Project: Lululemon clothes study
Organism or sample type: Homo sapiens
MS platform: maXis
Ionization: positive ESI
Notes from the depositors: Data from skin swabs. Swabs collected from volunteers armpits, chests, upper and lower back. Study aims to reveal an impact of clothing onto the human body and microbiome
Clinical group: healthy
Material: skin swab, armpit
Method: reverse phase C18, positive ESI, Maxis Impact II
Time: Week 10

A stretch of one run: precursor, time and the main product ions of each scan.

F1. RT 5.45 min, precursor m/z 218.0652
93.068:21 105.036:100 162.090:25 201.091:26 201.147:18 215.026:53

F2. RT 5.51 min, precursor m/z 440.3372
84.091:23 93.072:21 95.050:23 144.098:21 161.103:23 173.103:35 179.109:19 217.199:22 225.109:29 235.205:30 238.248:19 239.143:21 245.230:21 249.188:31 251.134:24 263.208:19 277.248:20 280.154:21 293.100:20 314.220:20 336.225:20 338.185:22 338.303:19 340.173:29 357.181:24 375.676:21 396.289:22 403.281:23 420.310:25 421.180:24 423.284:19 430.207:20 431.700:19 438.240:23 438.315:34 440.335:100

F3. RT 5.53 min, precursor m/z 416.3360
85.028:9 85.068:9 95.102:8 119.085:9 122.104:9 125.100:7 131.074:10 131.115:7 133.065:17 145.054:8 147.090:6 151.078:8 163.114:8 190.061:7 199.113:6 217.099:9 221.085:6 227.055:6 227.097:6 227.133:8 229.134:13 237.204:8 245.139:14 281.140:14 282.164:10 283.190:7 312.254:8 339.259:8 353.195:6 363.278:10 369.326:8 387.157:6 396.436:8 399.231:17 399.415:9 416.337:100

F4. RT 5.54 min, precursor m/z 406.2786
109.066:90 109.102:57 123.112:71 125.098:88 127.117:64 128.078:62 173.108:76 175.144:86 189.109:98 190.118:76 193.120:100 201.145:55 204.147:50 205.201:74 209.122:67 210.137:83 212.142:69 221.049:62 227.127:76 228.125:67 239.122:50 243.092:60 246.145:60 250.066:60 269.079:55 288.126:67 293.219:81 295.170:83 310.149:93 371.143:76 371.209:57 371.244:83 381.212:52 391.141:62 391.247:55 396.170:71

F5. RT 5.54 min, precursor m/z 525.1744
83.063:7 95.091:7 106.053:8 140.070:7 143.103:7 149.099:8 149.135:7 155.086:6 180.108:7 193.084:8 201.162:6 205.155:6 212.148:6 223.091:6 240.133:6 263.173:6 263.234:7 288.123:6 298.143:7 298.192:7 305.186:6 311.160:8 333.087:8 337.153:7 337.273:11 349.198:6 354.161:7 419.290:8 429.316:6 486.340:6 506.264:7 507.281:7 507.331:7 509.410:8 511.315:8 525.173:100

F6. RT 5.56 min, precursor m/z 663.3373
93.072:8 97.106:7 109.104:9 143.108:7 192.079:7 194.088:8 195.099:8 195.138:8 223.143:7 227.129:16 237.115:10 249.109:31 249.156:7 250.111:12 250.154:8 251.119:8 263.238:10 275.051:9 287.161:8 291.146:7 324.244:8 363.214:8 372.184:8 378.221:7 386.288:8 411.126:9 417.315:8 475.234:31 476.231:11 477.292:8 626.383:9 646.349:8 646.410:7 661.359:9 661.397:14 663.335:100

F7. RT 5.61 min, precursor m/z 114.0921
110.073:18 114.092:100

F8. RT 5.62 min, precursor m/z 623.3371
95.095:19 161.065:11 171.104:12 189.112:16 191.161:17 211.097:12 213.086:11 227.126:20 245.068:12 246.911:12 247.177:13 277.185:26 353.222:12 353.270:12 360.187:15 369.246:11 371.239:16 379.230:16 387.240:11 393.274:12 435.240:20 437.212:22 437.246:12 447.247:15 451.341:12 494.229:12 562.387:12 570.354:12 583.316:15 583.431:12 589.411:12 596.866:12 620.250:12 620.377:12 621.362:33 623.341:100

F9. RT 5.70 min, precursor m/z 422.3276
85.033:13 93.071:15 99.865:16 121.103:12 125.098:19 135.118:14 145.097:22 152.073:15 174.137:14 175.074:17 193.162:12 208.142:19 219.197:14 221.135:28 232.125:13 237.054:17 244.212:14 269.178:14 275.184:16 293.172:22 299.080:14 303.189:11 305.141:20 307.134:12 321.211:11 325.203:17 331.123:18 335.354:19 357.186:15 369.178:12 387.154:13 387.287:14 395.138:15 407.147:15 411.232:19 422.328:100

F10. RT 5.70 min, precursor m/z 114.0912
113.915:18 114.092:100 114.247:15

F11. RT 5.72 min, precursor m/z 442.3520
85.028:7 95.087:6 97.109:3 103.029:3 109.099:2 135.097:2 145.049:10 158.097:4 162.138:2 193.117:2 207.174:2 209.044:2 213.109:2 218.080:3 223.093:3 227.145:2 236.242:2 239.229:3 241.124:2 247.151:2 251.178:3 263.242:3 275.166:3 283.181:3 298.154:2 299.162:2 325.212:3 378.204:2 379.301:3 389.162:3 393.309:3 395.291:3 405.275:3 440.344:3 440.800:2 442.351:100

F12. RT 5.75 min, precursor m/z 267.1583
121.096:21 133.102:15 164.092:21 171.141:13 215.135:16 233.121:8 243.068:14 248.158:15 249.146:19 249.188:16 251.195:20 267.155:100

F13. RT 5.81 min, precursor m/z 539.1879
93.070:15 97.031:18 99.046:19 119.086:16 133.105:16 160.124:15 181.125:16 183.103:20 195.065:18 195.096:19 199.125:15 206.095:18 211.149:15 219.118:15 223.177:20 227.137:16 235.068:24 258.231:16 263.244:16 273.142:19 305.175:21 309.189:18 323.108:19 349.247:15 351.211:18 370.207:18 377.199:15 394.219:25 401.264:17 441.286:22 502.230:19 514.271:17 536.314:18 537.334:33 537.375:32 539.187:100

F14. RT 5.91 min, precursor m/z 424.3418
85.028:13 91.048:8 99.040:7 117.130:7 121.098:9 137.083:8 139.107:9 155.111:8 171.127:6 175.107:7 184.076:7 190.956:7 209.073:8 213.080:8 229.152:8 231.063:6 236.137:7 239.127:6 240.966:6 255.151:8 261.144:6 269.222:6 277.012:6 283.153:9 311.145:9 323.300:8 331.233:6 370.149:6 387.153:8 396.162:7 405.156:14 407.284:6 409.128:9 421.126:8 422.226:8 424.340:100

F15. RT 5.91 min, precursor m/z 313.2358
105.034:8 107.050:9 114.098:12 149.058:10 186.030:11 191.127:13 220.132:4 233.069:9 251.175:10 255.161:10 269.268:9 275.007:14 276.234:10 277.221:25 287.920:7 295.213:8 295.306:6 305.832:3 311.138:12 313.233:100

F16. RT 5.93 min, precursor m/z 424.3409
85.028:12 86.099:13 144.101:12 159.115:14 176.153:16 185.143:12 201.150:14 215.030:13 223.144:15 253.120:9 253.158:17 255.155:13 263.234:12 268.165:9 277.000:10 291.010:10 291.075:11 293.199:9 295.101:11 295.142:13 301.205:10 324.025:12 327.003:11 341.184:10 352.275:11 359.179:15 364.254:10 369.148:16 369.193:11 387.159:12 387.261:11 405.165:16 415.190:10 415.356:13 419.135:10 424.342:100

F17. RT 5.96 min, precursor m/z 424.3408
95.085:14 97.097:11 109.064:18 109.106:17 121.098:17 125.057:11 133.098:17 144.104:11 157.057:21 171.143:12 191.196:16 223.049:13 227.055:14 231.127:12 245.068:17 253.142:13 259.015:17 261.026:16 265.138:15 269.180:23 269.981:12 275.170:14 277.175:13 291.197:12 313.240:13 322.299:35 323.313:16 347.306:18 357.147:12 388.172:14 389.146:13 392.161:14 405.165:34 405.231:12 406.174:12 424.341:100

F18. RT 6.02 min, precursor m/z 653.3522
105.071:18 111.066:18 135.116:20 141.093:20 147.117:20 151.078:18 154.069:24 159.075:19 160.119:15 166.101:19 195.082:20 196.088:27 205.133:18 205.162:19 236.007:19 244.050:19 245.162:15 281.186:17 323.202:23 327.181:16 337.104:18 353.204:18 391.157:20 404.235:22 411.119:18 448.301:18 462.165:18 463.283:19 465.247:39 466.248:27 467.327:16 569.870:17 573.446:19 651.401:19 651.415:17 653.355:100

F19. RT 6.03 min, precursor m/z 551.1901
101.070:46 149.061:63 163.117:39 167.070:35 187.097:35 189.071:44 191.103:54 205.159:34 207.074:37 208.122:46 218.125:37 221.112:35 223.172:34 237.157:34 287.185:46 308.161:33 311.226:32 325.256:32 338.113:38 339.202:42 341.112:47 343.230:43 353.192:35 369.266:32 372.261:38 373.172:33 379.252:32 379.756:52 391.228:33 425.660:37 451.317:38 492.037:32 535.336:42 545.348:34 548.328:34 549.345:100

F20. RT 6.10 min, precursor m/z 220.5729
105.035:100 105.073:12 106.039:22 144.994:18 160.089:30 160.994:20 161.096:30 163.074:21 180.017:23 197.016:20 203.107:23 209.062:19 212.982:19 214.948:29 215.023:29

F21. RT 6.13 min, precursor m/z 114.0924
114.092:100 114.117:14 114.240:11

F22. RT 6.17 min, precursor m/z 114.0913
114.059:22 114.092:100 114.147:16 114.534:9

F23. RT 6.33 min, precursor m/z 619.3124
111.076:8 127.117:11 129.060:11 131.079:8 145.087:9 147.073:8 189.123:8 195.132:8 203.110:9 223.129:8 248.211:9 269.138:9 296.242:9 305.168:14 306.133:11 319.233:9 329.211:8 339.230:7 363.236:9 371.237:8 387.267:9 411.982:10 423.231:9 429.324:9 433.340:9 442.224:8 455.331:7 464.204:11 499.356:21 554.303:10 555.279:8 577.405:9 583.499:8 586.818:8 617.422:12 619.311:100

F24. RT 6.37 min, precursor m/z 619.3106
127.074:5 131.008:5 133.081:6 143.005:5 143.103:6 145.085:8 169.127:5 227.127:6 227.148:5 239.077:6 247.199:5 283.115:5 321.238:6 328.153:6 338.101:5 365.233:6 373.198:6 389.244:6 411.348:5 423.254:6 443.221:5 451.172:6 456.245:6 457.207:5 472.349:5 476.287:6 495.323:5 499.360:14 503.306:5 539.285:6 539.400:5 600.344:5 602.425:5 616.836:5 617.396:6 619.309:100

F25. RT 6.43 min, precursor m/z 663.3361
93.070:16 175.112:23 181.093:18 184.074:14 185.086:13 192.145:15 206.201:13 217.898:14 221.123:17 236.110:19 242.165:16 243.139:13 265.157:15 289.138:15 295.071:14 295.235:16 309.158:15 321.231:16 327.202:13 345.228:13 377.172:16 379.255:18 385.228:13 416.209:13 425.212:16 509.334:19 513.757:14 532.968:14 543.386:18 544.387:15 555.368:13 602.373:13 626.450:17 655.357:13 659.378:15 663.340:100

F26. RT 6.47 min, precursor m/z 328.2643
97.029:19 128.052:13 193.128:12 194.118:15 195.137:18 199.046:21 217.196:16 249.253:20 262.220:16 263.227:20 267.236:13 274.027:14 280.187:13 291.193:24 310.310:15 328.263:100

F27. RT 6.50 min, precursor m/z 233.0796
152.078:15 197.123:38 204.235:25 216.199:26 217.140:21 220.126:18 228.962:15 233.079:100

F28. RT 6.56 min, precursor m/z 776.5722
89.063:17 109.103:18 131.069:16 133.088:28 134.101:17 135.102:23 177.108:17 177.167:16 178.051:18 178.112:18 197.135:16 201.120:16 207.097:17 219.123:17 221.135:17 263.131:18 283.179:20 321.182:16 338.142:16 343.174:19 360.169:19 394.200:16 402.215:21 434.191:17 514.335:18 599.409:18 619.348:16 675.375:16 708.432:16 715.529:21 731.437:17 733.418:17 758.772:21 773.461:16 774.463:34 776.574:100

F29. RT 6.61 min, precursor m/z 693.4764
99.042:5 119.084:6 125.098:5 139.051:5 147.116:6 161.118:6 184.071:5 187.110:7 195.101:7 201.074:7 203.110:6 235.147:5 245.143:7 248.098:6 251.128:5 251.175:8 257.125:7 264.043:6 269.151:6 304.250:8 335.182:6 365.247:5 372.698:5 407.206:5 426.305:5 465.266:5 467.320:6 487.298:5 489.357:6 646.439:5 690.006:5 690.516:6 691.304:6 691.397:8 691.416:5 693.473:100

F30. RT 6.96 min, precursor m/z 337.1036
99.080:33 117.091:46 153.015:22 157.099:28 181.088:18 193.129:45 229.213:33 263.193:23 294.158:28 294.213:29 297.141:19 307.064:35 320.151:35 335.212:25 335.252:28 337.107:100

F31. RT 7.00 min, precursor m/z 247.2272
109.104:19 139.112:20 228.778:22 228.995:23 229.216:100 230.216:42 247.231:50

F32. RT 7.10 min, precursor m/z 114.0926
96.082:23 102.510:23 114.092:100

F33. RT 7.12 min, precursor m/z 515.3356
85.100:44 89.062:80 97.105:43 99.113:37 131.081:31 133.088:99 141.166:50 151.075:46 152.046:49 163.149:36 177.124:40 195.122:33 200.098:37 207.028:30 221.136:44 241.248:37 244.155:37 261.126:36 283.182:40 324.122:44 331.169:39 331.194:54 331.325:30 336.372:39 357.159:39 378.228:30 405.095:50 407.275:30 435.270:30 435.369:100 466.275:46 482.811:33 490.292:39 512.304:36 513.317:33 513.354:37

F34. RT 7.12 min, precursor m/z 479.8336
83.086:40 89.057:51 111.118:34 113.130:34 124.080:36 133.087:100 133.123:35 161.122:38 166.085:35 177.110:34 178.127:35 185.119:36 189.104:42 195.124:33 196.127:35 198.226:33 207.137:36 219.105:37 232.134:36 264.201:74 265.170:42 333.188:66 373.210:34 414.930:35 419.227:42 437.236:38 465.325:33 469.350:53 471.320:90 471.830:85 472.334:35

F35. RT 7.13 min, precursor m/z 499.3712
89.062:43 91.077:23 97.099:27 111.120:21 133.088:26 139.072:22 144.084:22 145.078:21 166.088:24 177.112:43 188.106:27 197.226:24 206.064:27 248.999:25 277.096:21 284.182:23 320.097:21 320.193:27 323.262:26 351.207:28 385.275:24 391.180:21 392.737:21 395.228:26 416.254:30 419.226:35 422.244:26 481.259:34 481.998:28 489.300:26 490.858:43 491.850:22 493.336:100

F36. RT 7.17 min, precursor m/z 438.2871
89.060:8 91.062:8 99.117:8 127.147:9 133.086:14 147.058:9 177.109:13 177.177:7 178.092:10 198.234:9 223.093:7 232.130:9 239.149:10 247.026:7 269.252:8 277.088:8 283.175:13 284.167:9 285.276:14 286.283:7 308.663:10 328.918:8 330.190:9 333.185:14 376.196:9 377.216:8 379.301:9 413.304:10 427.814:10 435.287:10 436.753:8 436.782:8 438.286:100

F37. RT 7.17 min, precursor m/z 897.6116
89.931:3 133.083:3 133.100:4 181.122:3 210.163:4 215.172:4 221.143:3 227.127:3 245.161:3 286.294:4 335.250:4 420.179:3 427.221:4 441.272:3 480.341:3 491.226:4 493.276:3 495.229:4 508.178:3 527.212:4 538.350:3 625.317:3 631.212:3 701.360:3 708.466:3 792.561:3 842.238:4 851.534:3 875.609:3 876.605:3 893.640:5 893.700:4 894.642:3 895.530:4 895.670:4 897.609:100

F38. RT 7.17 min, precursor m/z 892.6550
87.046:13 128.154:14 133.090:34 141.163:14 175.091:14 177.110:13 179.141:23 220.134:19 243.172:17 245.138:15 253.113:17 263.172:13 285.256:14 291.149:14 339.145:20 373.236:14 395.258:13 395.302:13 405.234:18 438.228:15 447.220:15 451.314:13 471.314:17 513.353:14 520.330:14 571.276:20 591.297:14 611.461:14 634.393:17 677.439:13 783.465:16 875.654:22 876.607:15 888.536:15 889.536:14 892.658:100

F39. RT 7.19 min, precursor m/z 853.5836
97.105:2 139.075:1 155.183:1 177.134:1 178.114:2 197.224:1 203.064:1 208.029:1 215.085:2 231.139:1 239.149:2 293.096:1 318.943:1 353.798:1 381.239:1 393.207:2 409.165:1 457.355:1 475.309:2 493.255:2 509.202:1 554.143:1 559.282:3 573.301:1 580.303:1 581.344:2 687.329:1 735.570:2 831.661:1 840.425:2 843.985:1 849.628:5 850.637:4 851.430:3 851.647:3 853.584:100

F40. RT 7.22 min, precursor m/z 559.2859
117.076:3 133.083:5 164.163:6 177.145:5 179.069:6 199.085:4 209.119:5 227.016:5 243.116:4 257.140:4 283.158:4 285.276:4 292.125:5 312.274:5 313.273:6 335.215:4 349.233:5 391.258:4 398.225:4 418.254:3 439.341:18 440.353:4 445.310:6 455.266:5 455.330:5 479.333:4 479.390:8 480.390:8 480.417:4 483.966:3 499.399:4 510.596:4 523.442:5 526.284:5 540.417:6 559.287:100
